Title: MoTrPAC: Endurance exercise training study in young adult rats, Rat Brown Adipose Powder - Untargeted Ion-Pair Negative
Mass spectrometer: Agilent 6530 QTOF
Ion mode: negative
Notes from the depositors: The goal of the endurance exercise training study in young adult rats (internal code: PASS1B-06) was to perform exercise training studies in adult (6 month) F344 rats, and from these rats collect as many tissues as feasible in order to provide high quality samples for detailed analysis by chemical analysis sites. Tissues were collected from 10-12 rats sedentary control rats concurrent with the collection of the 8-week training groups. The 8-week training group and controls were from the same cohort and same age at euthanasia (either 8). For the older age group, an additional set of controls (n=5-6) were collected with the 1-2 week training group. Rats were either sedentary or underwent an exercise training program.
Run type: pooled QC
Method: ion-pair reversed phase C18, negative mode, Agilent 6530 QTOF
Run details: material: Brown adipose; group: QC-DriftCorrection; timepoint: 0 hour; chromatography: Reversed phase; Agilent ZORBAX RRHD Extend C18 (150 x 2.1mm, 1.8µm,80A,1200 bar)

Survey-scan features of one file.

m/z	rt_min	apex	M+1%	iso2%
837.054	13.72	2.5e3	-	-
776.050	13.72	2.3e3	-	-
543.011	13.72	2.0e3	-	-
918.226	13.74	2.6e3	-	-
537.342	13.76	8.9e3	35	-
868.065	13.76	4.3e3	-	-
643.021	13.76	4.1e3	-	-
141.017	13.76	3.5e3	-	-
657.027	13.76	3.2e3	-	-
830.065	13.76	2.0e3	-	-
838.543	13.77	8.5e3	59	-
525.343	13.77	5.0e3	-	-
515.314	13.77	4.5e3	-	-
796.495	13.77	3.9e3	-	-
621.362	13.77	3.3e3	-	-
653.019	13.77	3.2e3	-	-
63.993	13.77	3.0e3	-	-
658.044	13.77	2.4e3	-	-
854.057	13.77	2.2e3	-	-
812.036	13.77	2.2e3	-	-
589.009	13.77	2.2e3	-	-
782.481	13.79	3.7e3	40	-
712.412	13.79	3.0e3	-	-
776.039	13.79	2.4e3	-	-
640.032	13.79	2.3e3	-	-
563.007	13.79	2.3e3	-	-
834.051	13.79	2.2e3	-	-
712.033	13.79	2.0e3	-	-
323.186	13.81	4.5e3	-	-
255.160	13.81	4.4e3	-	-
750.053	13.81	2.4e3	-	-
988.267	13.84	4.5e3	55	-
964.270	13.84	4.3e3	59	-
783.051	13.84	2.5e3	-	-
496.305	13.86	6.3e3	31	-
649.014	13.86	3.4e3	-	-
484.276	13.86	2.5e3	-	-
499.293	13.86	2.3e3	-	-
551.327	13.87	2.8e3	-	-
764.034	13.87	2.1e3	-	-
1166.694	13.89	6.7e3	-	-
407.278	13.89	4.2e3	-	-
733.040	13.89	2.2e3	-	-
641.014	13.89	2.1e3	-	-
475.284	13.91	4.4e3	-	-
492.258	13.91	3.7e3	-	-
826.037	13.91	2.4e3	-	-
567.007	13.91	2.2e3	-	-
426.261	13.92	3.3e3	-	-
1167.051	13.92	2.5e3	-	-
391.288	13.92	2.4e3	-	-
677.017	13.92	2.3e3	-	-
971.041	13.92	2.1e3	-	-
499.287	13.94	9.0e3	39	-
473.218	13.94	3.6e3	-	-
468.255	13.97	5.5e3	-	-
1075.049	13.97	2.5e3	-	-
1195.061	13.97	2.2e3	-	-
1011.039	13.97	2.1e3	-	-
115.916	13.99	2.9e3	-	-
280.159	14.01	3.2e3	-	-
1185.056	14.01	2.9e3	-	-
572.310	14.01	2.9e3	-	-
389.308	14.01	2.8e3	-	-
1179.060	14.01	2.7e3	-	-
1087.049	14.01	2.5e3	-	-
1153.057	14.01	2.5e3	-	-
1149.058	14.01	2.5e3	-	-
1067.043	14.01	2.5e3	-	-
143.991	14.01	2.4e3	-	-
1145.059	14.01	2.4e3	-	-
1119.051	14.01	2.3e3	-	-
1047.043	14.01	2.2e3	-	-
1057.054	14.01	2.2e3	-	-
1055.046	14.01	2.1e3	-	-
955.041	14.01	2.0e3	-	-
391.272	14.02	2.3e3	-	-
171.130	14.04	4.1e3	-	-
1114.989	14.04	3.3e3	-	-
741.002	14.04	2.0e3	-	-
1056.060	14.06	2.0e3	-	-
231.933	14.09	6.6e3	-	-
497.141	14.09	2.7e3	-	-
1024.997	14.09	2.3e3	-	-
1160.014	14.09	2.0e3	-	-
1129.001	14.11	3.8e3	-	-
1032.990	14.11	3.0e3	-	-
1022.988	14.11	2.8e3	-	-
992.986	14.11	2.6e3	-	-
1056.008	14.11	2.4e3	-	-
990.235	14.11	2.4e3	-	-
960.990	14.11	2.4e3	-	-
471.240	14.12	7.0e3	45	-
952.997	14.12	5.4e3	-	-
512.260	14.12	5.4e3	-	-
1134.998	14.12	3.7e3	-	-
1182.999	14.12	3.5e3	-	-
1146.998	14.12	3.3e3	-	-
534.238	14.12	3.2e3	-	-
954.991	14.12	2.3e3	-	-
1186.997	14.14	4.1e3	-	-
1148.998	14.14	3.9e3	-	-
1150.998	14.14	3.6e3	-	-
1052.992	14.14	3.3e3	-	-
449.310	14.14	3.1e3	-	-
1036.991	14.14	2.9e3	-	-
494.269	14.14	2.5e3	46	-
251.120	14.14	2.1e3	-	-
1180.999	14.16	3.6e3	-	-
1092.998	14.16	3.6e3	-	-
1108.994	14.16	3.4e3	-	-
1058.990	14.16	3.2e3	-	-
1080.993	14.16	3.2e3	-	-
950.983	14.16	2.3e3	-	-
1122.969	14.17	5.0e3	-	-
1166.998	14.17	3.6e3	-	-
1144.996	14.17	3.6e3	-	-
1096.991	14.17	3.5e3	-	-
249.138	14.17	3.1e3	-	-
1040.991	14.17	3.1e3	-	-
1068.996	14.17	3.0e3	-	-
1044.987	14.17	2.9e3	-	-
978.983	14.17	2.7e3	-	-
1138.007	14.17	2.5e3	-	-
1038.228	14.17	2.4e3	-	-
1000.009	14.17	2.2e3	-	-
948.996	14.17	2.0e3	-	-
1016.250	14.19	5.0e3	43	-
1116.995	14.19	4.3e3	-	-
1086.995	14.19	3.7e3	-	-
1120.994	14.19	3.6e3	-	-
1164.999	14.19	3.5e3	-	-
1088.990	14.19	3.4e3	-	-
1100.991	14.19	3.3e3	80	-
1078.993	14.19	3.3e3	-	-
1072.992	14.19	3.2e3	-	-
1132.998	14.19	3.2e3	-	-
467.264	14.19	3.2e3	-	-
1186.004	14.19	3.1e3	-	-
295.123	14.19	2.5e3	-	-
974.985	14.19	2.5e3	-	-
948.986	14.19	2.2e3	-	-
970.988	14.19	2.1e3	-	-
1081.666	14.21	1.0e4	10	-
316.906	14.21	8.0e3	-	-
231.933	14.21	6.1e3	-	-
983.967	14.21	5.2e3	59	-
1156.997	14.21	4.0e3	67	87
1124.002	14.21	3.9e3	-	-
1084.995	14.21	3.8e3	-	-
694.925	14.21	3.7e3	-	-
1138.997	14.21	3.7e3	-	-
1042.993	14.21	3.6e3	-	-
1176.999	14.21	3.5e3	-	-
1054.995	14.21	3.5e3	-	-
1193.004	14.21	3.4e3	80	104
1026.993	14.21	3.4e3	-	-
1064.990	14.21	3.4e3	98	106
1074.992	14.21	3.3e3	-	-
352.227	14.21	2.9e3	-	-
966.991	14.21	2.8e3	-	-
912.986	14.21	2.2e3	-	-
968.988	14.21	2.1e3	-	-
920.994	14.21	2.0e3	-	-
553.275	14.22	4.4e3	37	-
1168.010	14.22	3.8e3	-	-
1038.988	14.22	3.6e3	-	-
1050.992	14.22	3.4e3	-	-
1154.996	14.22	3.3e3	-	-
1170.998	14.22	3.3e3	-	-
1018.003	14.22	3.1e3	-	-
1046.990	14.22	3.1e3	-	-
976.988	14.22	3.1e3	-	-
1012.987	14.22	3.0e3	-	-
1028.991	14.22	2.9e3	-	-
1056.997	14.22	2.9e3	-	-
999.997	14.22	2.8e3	-	-
1020.992	14.22	2.8e3	-	-
1008.985	14.22	2.6e3	-	-
986.986	14.22	2.6e3	-	-
918.980	14.22	2.6e3	-	-
998.990	14.22	2.6e3	-	-
966.001	14.22	2.3e3	-	-
940.994	14.22	2.2e3	-	-
938.986	14.22	2.2e3	-	-
935.999	14.22	2.1e3	-	-
868.020	14.24	4.8e3	-	-
1160.998	14.24	3.9e3	-	-
1184.999	14.24	3.8e3	-	-
1054.006	14.24	3.6e3	-	-
1126.995	14.24	3.5e3	86	-
1090.993	14.24	3.5e3	-	-
1082.992	14.24	3.5e3	-	-
1190.999	14.24	3.5e3	-	-
1114.995	14.24	3.5e3	-	-
1111.001	14.24	3.4e3	-	-
1112.997	14.24	3.4e3	-	-
1146.004	14.24	3.3e3	-	-
1118.994	14.24	3.3e3	-	-
1018.991	14.24	3.3e3	-	-
1154.013	14.24	3.3e3	-	-
1062.990	14.24	3.2e3	-	-
1159.999	14.24	3.2e3	-	-
1106.994	14.24	3.2e3	-	-
1056.989	14.24	3.2e3	-	-
1170.009	14.24	3.1e3	-	-
1070.990	14.24	3.1e3	-	-
415.334	14.24	3.0e3	-	-
1006.990	14.24	2.9e3	-	-
1002.001	14.24	2.9e3	-	-
825.983	14.24	2.1e3	-	-
1172.999	14.26	3.9e3	-	-
1098.996	14.26	3.6e3	95	-
1130.997	14.26	3.6e3	86	-
1170.018	14.26	3.5e3	-	-
1144.010	14.26	3.5e3	-	-
1140.995	14.26	3.3e3	85	-
1034.990	14.26	3.1e3	-	-
1082.005	14.26	3.0e3	-	-
1008.992	14.26	3.0e3	-	-
985.999	14.26	2.9e3	-	-
1002.991	14.26	2.9e3	-	-
932.983	14.26	2.2e3	-	-
583.258	14.26	2.0e3	-	-
1037.984	14.27	5.6e3	-	-
1174.998	14.27	3.7e3	-	-
1179.001	14.27	3.7e3	-	-
1094.006	14.27	3.5e3	-	-
1051.998	14.27	3.5e3	-	-
1124.998	14.27	3.5e3	-	-
1076.005	14.27	3.4e3	-	-
1022.001	14.27	3.4e3	94	105
1172.009	14.27	3.2e3	-	-
1076.992	14.27	3.2e3	-	-
1030.983	14.27	2.9e3	-	-
988.986	14.27	2.9e3	-	-
1004.987	14.27	2.9e3	-	-
957.997	14.27	2.7e3	83	-
1016.988	14.27	2.7e3	-	-
933.996	14.27	2.6e3	-	-
970.996	14.27	2.4e3	-	-
686.177	14.27	2.3e3	-	-
856.123	14.27	2.3e3	-	-
771.151	14.27	2.1e3	-	-
434.267	14.29	7.5e3	26	-
572.286	14.29	5.5e3	-	-
992.254	14.29	5.5e3	42	-
1136.997	14.29	3.9e3	85	-
1168.996	14.29	3.7e3	-	-
1152.999	14.29	3.7e3	-	-
1196.998	14.29	3.6e3	-	-
573.289	14.29	3.5e3	-	-
1130.018	14.29	3.3e3	-	-
1068.008	14.29	3.3e3	-	-
1096.005	14.29	3.0e3	-	-
1006.000	14.29	3.0e3	-	-
1030.001	14.29	3.0e3	-	-
1014.007	14.29	2.9e3	-	-
1010.986	14.29	2.7e3	-	-
944.984	14.29	2.7e3	-	-
516.231	14.29	2.6e3	-	-
295.213	14.29	2.4e3	-	-
918.986	14.29	2.2e3	-	-
494.261	14.31	4.0e3	-	-
1092.005	14.31	3.5e3	-	-
1060.996	14.31	3.5e3	-	-
1104.994	14.31	3.4e3	102	-
1088.004	14.31	3.3e3	-	-
1142.008	14.31	3.3e3	-	-
1010.000	14.31	3.2e3	-	-
1020.001	14.31	3.0e3	-	-
953.999	14.31	2.9e3	-	-
949.994	14.31	2.6e3	-	-
937.997	14.31	2.4e3	-	-
946.987	14.31	2.3e3	-	-
893.990	14.31	2.2e3	-	-
922.979	14.31	2.1e3	-	-
266.200	14.32	5.7e3	-	-
132.918	14.32	4.9e3	-	-
484.255	14.32	4.3e3	-	-
1188.999	14.32	3.9e3	82	-
456.287	14.32	3.8e3	-	-
1108.011	14.32	3.6e3	-	-
1174.006	14.32	3.6e3	-	-
1118.005	14.32	3.5e3	-	-
1047.999	14.32	3.5e3	86	-
1032.002	14.32	3.4e3	-	-
1098.005	14.32	3.4e3	-	-
1114.009	14.32	3.4e3	-	-
1162.998	14.32	3.3e3	98	-
1064.003	14.32	3.3e3	-	-
1066.005	14.32	3.3e3	-	-
1116.007	14.32	3.3e3	-	-
996.986	14.32	3.2e3	-	-
1056.001	14.32	3.1e3	-	-
1004.000	14.32	3.1e3	-	-
329.192	14.32	3.1e3	-	-
1178.008	14.32	3.1e3	106	-
1192.011	14.32	3.0e3	-	-
929.994	14.32	2.5e3	-	-
512.288	14.32	2.1e3	-	-
888.976	14.32	2.0e3	-	-
979.980	14.34	9.9e3	42	-
972.230	14.34	4.7e3	53	-
1112.007	14.34	3.8e3	-	-
1140.005	14.34	3.6e3	-	-
1008.001	14.34	3.6e3	-	-
1110.005	14.34	3.5e3	-	-
527.292	14.34	3.5e3	-	-
1086.004	14.34	3.4e3	-	-
1011.996	14.34	3.1e3	-	-
989.998	14.34	3.0e3	81	105
963.994	14.34	2.8e3	95	-
910.967	14.34	2.8e3	-	-
972.992	14.34	2.6e3	-	-
560.259	14.34	2.5e3	-	-
939.997	14.34	2.5e3	-	-
485.257	14.34	2.3e3	-	-
131.940	14.34	2.2e3	-	-
926.989	14.34	2.0e3	-	-
942.988	14.34	2.0e3	-	-
744.922	14.36	3.8e3	-	-
1060.002	14.36	3.7e3	-	-
1090.001	14.36	3.6e3	-	-
1198.012	14.36	3.5e3	-	-
1182.012	14.36	3.4e3	-	-
1130.007	14.36	3.4e3	-	-
1026.000	14.36	3.4e3	-	-
1158.008	14.36	3.3e3	-	-
1061.990	14.36	3.3e3	-	-
1102.005	14.36	3.2e3	-	-
1052.005	14.36	3.1e3	-	-
987.995	14.36	3.1e3	-	-
1016.002	14.36	3.0e3	77	-
967.998	14.36	2.6e3	-	-
141.011	14.36	2.5e3	-	-
1128.007	14.37	3.7e3	-	-
1148.009	14.37	3.7e3	-	-
1122.005	14.37	3.5e3	-	-
1104.007	14.37	3.4e3	-	-
1039.998	14.37	3.3e3	-	-
1070.001	14.37	3.3e3	-	-
1186.013	14.37	3.2e3	-	-
975.997	14.37	3.2e3	-	-
973.996	14.37	3.0e3	-	-
1041.999	14.37	2.9e3	-	-
538.277	14.37	2.6e3	-	-
915.994	14.37	2.4e3	-	-
937.989	14.37	2.3e3	-	-
956.986	14.37	2.1e3	-	-
911.991	14.37	2.1e3	-	-
350.111	14.39	9.4e3	-	-
389.293	14.39	6.1e3	-	-
690.008	14.39	5.1e3	-	-
605.032	14.39	4.7e3	-	-
435.086	14.39	4.5e3	-	-
774.980	14.39	3.8e3	-	-
520.059	14.39	3.6e3	-	-
1027.997	14.39	3.5e3	-	-
1146.015	14.39	3.2e3	-	-
993.997	14.39	3.1e3	-	-
859.966	14.39	3.0e3	46	-
1160.011	14.39	3.0e3	-	-
951.994	14.39	2.9e3	-	-
1044.002	14.39	2.9e3	-	-
307.146	14.39	2.9e3	-	-
960.000	14.39	2.9e3	-	-
965.995	14.39	2.6e3	-	-
1030.995	14.39	2.3e3	-	-
943.994	14.39	2.1e3	-	-
567.294	14.41	4.2e3	54	-
440.142	14.41	3.9e3	-	-
1180.009	14.41	3.7e3	-	-
1136.011	14.41	3.7e3	-	-
1162.010	14.41	3.5e3	-	-
1018.276	14.41	3.5e3	38	-
1084.004	14.41	3.4e3	-	-
1120.006	14.41	3.4e3	-	-
1146.985	14.41	2.8e3	-	-
927.991	14.41	2.5e3	-	-
919.991	14.41	2.5e3	-	-
503.296	14.42	8.6e3	32	-
309.142	14.42	6.0e3	26	-
1150.010	14.42	3.5e3	-	-
1080.004	14.42	3.5e3	-	-
1152.009	14.42	3.4e3	-	-
1188.011	14.42	3.4e3	-	-
1126.007	14.42	3.3e3	-	-
1156.010	14.42	3.2e3	-	-
1058.003	14.42	3.2e3	-	-
1036.004	14.42	3.1e3	-	-
997.999	14.42	3.1e3	-	-
1050.003	14.42	3.1e3	-	-
250.135	14.42	2.8e3	-	-
981.991	14.42	2.7e3	-	-
955.997	14.42	2.7e3	67	-
972.000	14.42	2.7e3	-	-
945.993	14.42	2.6e3	-	-
986.996	14.42	2.5e3	-	-
893.989	14.42	2.4e3	73	-
